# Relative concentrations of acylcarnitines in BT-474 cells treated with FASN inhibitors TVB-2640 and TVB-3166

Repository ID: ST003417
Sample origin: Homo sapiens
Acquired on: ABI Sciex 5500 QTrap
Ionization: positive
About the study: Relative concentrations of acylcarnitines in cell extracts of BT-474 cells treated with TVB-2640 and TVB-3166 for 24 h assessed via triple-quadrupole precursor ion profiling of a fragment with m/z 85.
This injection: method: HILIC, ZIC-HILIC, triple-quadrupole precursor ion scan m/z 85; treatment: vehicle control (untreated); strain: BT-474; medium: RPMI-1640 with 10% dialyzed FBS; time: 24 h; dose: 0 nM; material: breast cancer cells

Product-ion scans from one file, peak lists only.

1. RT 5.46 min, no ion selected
++++ (> 60 %):
202.30, 230.05, 230.19
+++ (25–60 %):
192.80, 197.99, 198.17, 202.07, 227.96, 228.40, 229.63, 230.55, 259.20, 259.40, 259.93, 262.20
++ (5–25 %):
198.37, 198.70, 202.64, 204.20, 227.79, 228.60, 231.90

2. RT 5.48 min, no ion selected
++++ (> 60 %):
198.30, 202.06, 202.33, 212.87, 230.14, 230.48, 248.13
+++ (25–60 %):
192.80, 193.01, 202.51, 204.00, 213.11, 220.00, 227.94, 228.09, 228.27, 229.95, 231.20, 233.90, 258.90, 259.16
++ (5–25 %):
193.30

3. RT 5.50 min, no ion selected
++++ (> 60 %):
197.86, 198.17, 201.97, 202.28, 202.51, 230.07, 230.23
+++ (25–60 %):
227.88, 228.19, 258.90, 259.10, 259.30, 282.00
++ (5–25 %):
192.85, 203.70, 230.55, 248.20, 262.10, 273.00, 276.10, 282.30, 372.00

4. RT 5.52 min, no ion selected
++++ (> 60 %):
198.14, 198.27, 202.16
+++ (25–60 %):
228.00, 228.24, 229.99, 230.24
++ (5–25 %):
192.95, 193.39, 196.00, 197.80, 202.56, 212.65, 212.77, 215.90, 227.73, 229.85, 259.29, 259.80, 260.27, 264.08, 313.30

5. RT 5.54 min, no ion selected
++++ (> 60 %):
202.23, 230.43
+++ (25–60 %):
197.80, 202.60, 228.05, 230.06, 383.30
++ (5–25 %):
191.30, 193.20, 198.10, 198.33, 201.83, 228.35, 230.67, 231.20, 272.30, 273.20, 282.02, 283.00, 313.30, 324.00, 360.30

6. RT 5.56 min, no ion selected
++++ (> 60 %):
202.14, 202.43
+++ (25–60 %):
198.20, 198.40, 228.25, 230.20, 264.36, 310.20
++ (5–25 %):
188.00, 193.16, 195.30, 197.99, 203.80, 204.17, 227.80, 228.00, 230.40, 255.30, 263.73, 273.90, 281.96, 282.20

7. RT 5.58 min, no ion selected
++++ (> 60 %):
202.14, 202.39, 309.80
+++ (25–60 %):
197.97, 198.20, 230.27
++ (5–25 %):
187.20, 192.92, 195.40, 196.50, 197.73, 198.40, 203.95, 204.44, 205.10, 213.00, 228.10, 274.20, 281.86, 300.07, 310.00, 310.40

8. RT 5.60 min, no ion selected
++++ (> 60 %):
202.14
++ (5–25 %):
193.90, 195.20, 197.92, 198.24, 203.90, 204.25, 209.10, 217.20, 227.90, 230.03, 230.37, 243.10, 264.20, 272.30, 273.60, 281.90, 309.13, 309.90, 310.11, 310.30, 310.80

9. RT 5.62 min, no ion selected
++++ (> 60 %):
202.16
+++ (25–60 %):
198.07, 201.85, 202.48, 230.44, 309.04
++ (5–25 %):
198.27, 203.00, 203.97, 212.70, 215.90, 225.20, 228.30, 230.10, 231.30, 263.89, 264.20, 273.85, 282.26, 292.20, 293.90, 308.10

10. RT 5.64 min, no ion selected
++++ (> 60 %):
202.00, 202.16, 202.46
+++ (25–60 %):
203.10, 310.20
++ (5–25 %):
198.24, 198.37, 203.26, 203.90, 204.16, 211.20, 212.97, 230.04, 230.22, 246.30, 262.80, 263.90, 274.07, 275.30, 282.07, 310.00, 343.40

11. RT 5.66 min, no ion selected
++++ (> 60 %):
202.03, 202.20, 202.37
+++ (25–60 %):
202.59
++ (5–25 %):
198.13, 203.30, 203.94, 204.20, 204.80, 211.30, 212.90, 220.20, 228.20, 230.05, 230.16, 230.63, 233.50, 264.40, 272.20, 292.00, 309.83, 310.28

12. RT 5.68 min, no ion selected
++++ (> 60 %):
202.12, 202.34
+++ (25–60 %):
201.92, 204.00, 264.30
++ (5–25 %):
187.50, 194.90, 198.10, 203.10, 203.50, 204.29, 228.20, 229.60, 230.00, 230.33, 252.30, 263.79, 263.92, 280.30, 282.20, 308.90, 309.40
